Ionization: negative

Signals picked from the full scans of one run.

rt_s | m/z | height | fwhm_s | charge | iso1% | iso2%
1149 | 322.759 | 4.9e0 | 10 | - | - | -
1150 | 392.832 | 1.2e1 | 9 | - | - | -
1150 | 396.838 | 1.2e1 | 12 | - | - | -
1150 | 359.720 | 9.1e0 | 7 | - | - | -
1151 | 519.603 | 4.1e0 | 10 | - | - | -
1154 | 410.756 | 8.4e0 | 11 | - | - | -
1154 | 563.630 | 8.1e0 | 8 | - | - | -
1154 | 437.680 | 6.9e0 | 8 | - | - | -
1154 | 669.559 | 5.1e0 | 15 | - | - | -
1156 | 247.808 | 6.1e0 | 7 | - | - | -
1156 | 234.867 | 5.1e0 | 17 | - | - | -
1157 | 670.553 | 6.1e0 | 6 | - | - | -
1157 | 235.922 | 5.1e0 | 8 | - | - | -
1158 | 190.889 | 1.3e1 | 8 | - | - | -
1158 | 214.831 | 1.0e1 | 8 | - | - | -
1158 | 386.823 | 6.1e0 | 5 | - | - | -
1158 | 607.591 | 5.1e0 | 10 | - | - | -
1159 | 186.887 | 4.1e0 | 9 | - | - | -
1159 | 112.988 | 4.1e0 | 8 | - | - | -
1159 | 721.583 | 3.0e0 | 7 | - | - | -
1160 | 564.713 | 8.1e0 | 6 | - | - | -
1160 | 347.802 | 5.1e0 | 7 | - | - | -
1160 | 189.886 | 5.1e0 | 7 | - | - | -
1162 | 527.660 | 1.1e1 | 10 | - | - | -
1162 | 467.663 | 3.4e0 | 9 | - | - | -
